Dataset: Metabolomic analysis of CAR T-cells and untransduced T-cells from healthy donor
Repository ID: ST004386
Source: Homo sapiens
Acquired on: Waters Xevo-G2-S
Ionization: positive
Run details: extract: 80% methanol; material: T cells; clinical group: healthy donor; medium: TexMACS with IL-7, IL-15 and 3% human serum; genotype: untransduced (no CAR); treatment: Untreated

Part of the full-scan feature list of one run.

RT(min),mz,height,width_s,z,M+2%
8.31,454.294,4.0e4,4,2,-
8.31,443.301,3.7e4,4,-,-
8.31,473.274,2.9e4,5,2,-
8.32,671.435,2.8e4,5,-,-
8.34,455.239,3.1e4,4,-,-
8.36,403.771,2.5e5,5,2,-
8.36,395.258,1.8e5,5,2,-
8.36,384.265,1.5e5,4,2,-
8.36,784.557,1.2e5,4,1,-
8.36,545.331,1.0e5,10,2,-
8.36,392.781,4.8e4,4,-,-
8.36,805.488,4.7e4,5,-,-
8.36,315.204,4.6e4,4,-,-
8.36,687.417,4.2e4,8,1,-
8.36,470.279,3.7e4,4,-,-
8.36,613.392,2.8e4,6,-,-
8.38,403.241,9.4e4,5,-,-
8.38,627.408,8.7e4,4,1,-
8.38,414.237,8.4e4,5,2,-
8.38,401.295,3.0e4,4,-,-
8.38,767.529,2.9e4,4,-,-
8.39,725.416,3.1e4,4,-,-
8.41,132.014,6.7e4,45,-,-
8.43,313.114,5.0e4,4,-,-
8.44,233.097,2.4e5,5,1,-
8.44,171.163,2.1e5,4,1,-
8.44,873.541,2.1e5,4,1,14
8.44,445.785,1.5e5,4,2,-
8.44,611.376,1.3e5,5,1,-
8.44,437.271,8.6e4,6,2,-
8.44,193.147,7.7e4,4,-,-
8.44,456.250,4.6e4,4,2,-
8.44,868.585,4.0e4,4,-,-
8.44,445.255,3.4e4,4,-,-
8.44,606.421,3.4e4,5,-,-
8.44,479.253,3.1e4,4,-,-
8.46,433.276,5.6e4,4,-,-
8.46,413.241,3.1e4,4,-,-
8.48,229.160,3.3e4,5,-,-
8.50,317.215,1.9e5,6,1,6
8.50,484.822,9.3e4,5,2,-
8.50,951.616,5.6e4,5,-,-
8.50,465.316,4.7e4,4,2,-
8.50,476.309,4.3e4,5,2,-
8.50,495.289,3.5e4,5,-,-
8.51,567.346,1.3e5,10,2,-
8.51,496.298,1.2e5,6,1,-
8.51,440.299,8.0e4,6,1,-
8.51,491.332,5.9e4,3,2,-
8.51,597.392,5.1e4,10,1,-
8.51,259.644,4.8e4,6,2,-
8.53,373.214,1.2e5,4,1,-
8.53,564.864,3.2e4,10,2,-
8.55,685.420,1.3e5,4,1,-
8.55,680.465,4.8e4,4,-,-
8.55,354.204,3.8e4,4,-,-
8.55,421.251,2.7e4,6,-,-
8.56,833.543,2.5e5,5,1,-
8.56,425.786,2.2e5,5,2,-
8.56,417.273,1.2e5,5,2,-
8.56,406.280,1.1e5,5,2,-
8.56,436.252,6.9e4,5,2,-
8.56,828.588,6.6e4,5,1,-
8.56,425.256,6.5e4,4,-,-
8.56,414.796,3.9e4,4,2,-
8.56,849.519,3.2e4,5,-,-
8.58,136.035,5.2e4,9,-,-
8.58,553.364,5.0e4,8,1,-
8.58,423.312,2.7e4,4,-,-
8.60,482.261,2.5e5,4,1,-
8.60,477.303,1.0e5,4,-,-
8.62,355.129,5.1e4,5,-,-
8.63,917.571,1.1e5,5,1,-
8.63,467.801,1.1e5,5,2,-
8.63,602.102,8.4e4,5,2,-
8.63,601.850,5.8e4,6,2,-
8.63,459.287,5.1e4,4,2,-
8.63,493.301,3.6e4,4,1,-
8.63,478.269,3.5e4,4,1,-
8.63,347.213,3.5e4,4,-,-
8.63,802.132,3.3e4,5,3,-
8.67,589.362,1.4e5,9,2,-
8.67,506.837,1.1e5,5,2,-
8.67,487.331,4.8e4,5,2,-
8.67,995.644,4.2e4,5,-,-
8.67,586.880,4.2e4,8,2,-
8.67,498.324,4.1e4,5,2,-
8.67,517.303,3.8e4,5,2,-
8.67,435.255,3.1e4,7,2,-
8.67,499.270,3.0e4,4,-,-
8.70,655.406,7.2e4,4,1,-
8.72,359.234,1.1e5,5,1,-
8.75,562.313,2.5e5,6,1,11
8.75,540.328,9.8e4,6,1,10
8.75,281.659,6.3e4,6,2,-
8.75,484.329,6.1e4,6,1,-
8.75,523.351,3.1e4,12,-,-
8.77,238.161,2.1e5,5,1,-
8.77,447.801,1.8e5,4,2,-
8.77,240.176,1.5e5,4,1,-
